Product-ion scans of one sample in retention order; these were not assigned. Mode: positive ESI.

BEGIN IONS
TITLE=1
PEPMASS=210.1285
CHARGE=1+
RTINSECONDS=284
84.9597 66
90.9477 51
104.9644 29
105.9351 48
122.0913 32
127.9560 38
132.9031 37
132.9582 50
145.9660 102
148.1061 66
149.0791 102
149.1125 27
149.9619 49
150.0851 465
150.9699 63
151.0396 107
151.0916 201
163.1170 58
163.9469 30
163.9773 122
164.1233 47
177.9664 54
177.9953 45
179.0680 50
191.0886 256
192.0540 27
192.0958 999
193.1010 457
END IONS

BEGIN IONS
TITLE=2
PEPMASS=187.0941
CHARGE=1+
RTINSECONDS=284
80.9450 183
88.0212 37
98.9553 57
106.9434 28
108.9587 37
113.0189 41
113.9427 22
116.9660 163
122.9296 37
123.0018 14
128.9655 16
130.9818 86
131.9534 77
140.9393 42
141.0134 99
144.0130 33
144.9608 58
144.9974 241
145.9977 23
146.9756 43
154.9376 19
154.9853 74
159.0128 30
159.9847 130
172.9564 19
172.9919 631
173.9930 31
187.0937 999
END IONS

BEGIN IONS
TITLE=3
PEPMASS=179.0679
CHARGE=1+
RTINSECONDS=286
56.9422 54
72.9374 133
74.9527 72
84.9597 242
88.9520 71
90.9475 270
102.9702 46
103.9388 84
104.9634 280
105.0035 46
118.9427 189
119.0185 134
121.9496 74
122.9738 142
123.9677 50
132.9589 211
132.9981 56
136.9526 172
146.9936 103
147.0219 93
147.9652 102
150.9677 195
151.0083 50
159.0130 119
160.9622 47
164.9497 66
165.9765 56
179.0651 999
END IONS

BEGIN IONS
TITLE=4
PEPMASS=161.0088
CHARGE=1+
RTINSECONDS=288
80.9451 115
84.9594 108
88.0212 99
92.9496 153
96.9378 485
98.9575 109
102.9474 62
103.9393 107
113.0183 71
114.9484 301
115.0147 471
116.9656 243
118.9611 93
121.9495 86
127.0346 185
129.0307 430
130.9809 160
131.9526 82
132.9573 427
132.9811 141
133.0247 89
133.0646 93
144.9978 86
146.9729 264
146.9932 904
147.0211 108
159.0134 999
161.0103 439
END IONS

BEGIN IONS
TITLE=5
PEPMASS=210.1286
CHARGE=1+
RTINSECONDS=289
84.9592 119
90.9474 63
104.9637 62
105.9347 57
118.9425 42
123.9460 48
127.9566 59
132.9035 44
132.9589 78
145.9661 148
148.1067 79
149.0793 93
149.1110 49
149.9625 80
150.0851 410
150.9694 102
151.0388 153
151.0918 169
163.9767 151
164.9474 45
167.9712 49
177.9641 44
177.9944 54
179.0676 67
181.9882 45
191.0895 241
192.0960 999
193.1017 392
END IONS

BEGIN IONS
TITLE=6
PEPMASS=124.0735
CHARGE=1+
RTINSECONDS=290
80.0496 49
88.9524 118
93.0127 98
96.0442 77
97.0078 180
111.0233 999
END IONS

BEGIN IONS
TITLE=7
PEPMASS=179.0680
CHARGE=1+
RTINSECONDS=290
72.9370 97
74.9522 95
84.9596 269
86.9545 67
88.9513 54
90.9474 305
102.9700 53
103.9387 111
104.9631 352
118.9424 217
119.0185 172
121.9495 90
122.9734 122
132.9550 257
132.9977 57
133.9787 54
136.9535 193
146.9710 78
146.9938 103
147.0197 107
147.9650 122
150.9680 223
151.0086 58
159.0140 135
164.9478 87
165.0055 64
165.9748 82
179.0642 999
END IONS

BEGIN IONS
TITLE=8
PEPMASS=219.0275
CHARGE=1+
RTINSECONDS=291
56.9651 17
84.9595 49
84.9962 17
103.0069 40
147.0334 107
154.9390 42
156.9898 34
165.0428 52
169.0179 21
172.9492 73
172.9851 29
173.0152 28
173.0467 25
175.0011 139
176.9773 16
186.9969 132
187.0297 41
189.0153 30
190.9570 31
190.9950 173
191.0581 284
200.9234 27
203.1418 44
204.9775 26
205.0108 999
206.0125 37
206.9797 39
209.0686 44
END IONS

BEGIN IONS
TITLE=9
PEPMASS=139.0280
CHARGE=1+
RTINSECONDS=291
74.0963 604
84.9596 999
88.9525 497
93.0691 37
96.0786 41
97.0642 27
102.9703 172
106.9625 83
111.0224 139
112.9657 26
114.0886 94
120.9805 73
121.0407 31
125.0389 44
END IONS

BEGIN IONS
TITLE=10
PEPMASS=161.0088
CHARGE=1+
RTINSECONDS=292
80.9451 123
84.9602 104
88.0218 94
92.9500 149
96.9375 424
98.9590 124
103.9389 138
113.0196 69
114.9487 289
115.0145 502
116.9658 282
118.9612 88
119.9510 68
121.9507 85
127.0347 186
129.0307 432
130.9815 169
131.9535 60
132.9575 431
132.9800 196
133.0264 106
133.0652 103
144.9995 121
146.9733 289
146.9940 867
147.0226 127
159.0137 999
161.0103 523
END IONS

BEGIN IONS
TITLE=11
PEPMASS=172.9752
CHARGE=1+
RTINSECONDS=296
80.9452 27
81.9448 34
98.9592 57
99.9558 19
114.9642 66
116.9661 69
117.9660 78
118.0651 22
118.9631 29
130.9814 52
131.9539 21
131.9821 102
132.0809 79
132.9536 21
132.9787 32
142.0037 21
144.9967 18
145.0888 15
145.9982 59
146.9947 15
155.9827 22
157.9981 60
159.0142 113
159.1046 22
159.9884 22
160.0140 999
160.9600 14
161.0103 234
END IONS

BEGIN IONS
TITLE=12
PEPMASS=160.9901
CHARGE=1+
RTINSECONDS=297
80.9449 101
84.9594 97
88.0212 105
92.9497 120
96.9373 382
98.9578 126
103.9389 57
114.9480 324
115.0145 478
116.9651 217
118.9606 106
119.0301 88
121.9497 70
127.0340 206
129.0307 419
130.9809 168
131.9518 56
132.9571 400
132.9807 179
133.0248 107
133.0653 107
144.9767 72
144.9983 134
146.9729 277
146.9933 880
147.0220 158
156.9993 56
159.0135 999
END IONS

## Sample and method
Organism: Mus musculus
MS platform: Q Exactive HF
Material: pancreatic islets
Dataset: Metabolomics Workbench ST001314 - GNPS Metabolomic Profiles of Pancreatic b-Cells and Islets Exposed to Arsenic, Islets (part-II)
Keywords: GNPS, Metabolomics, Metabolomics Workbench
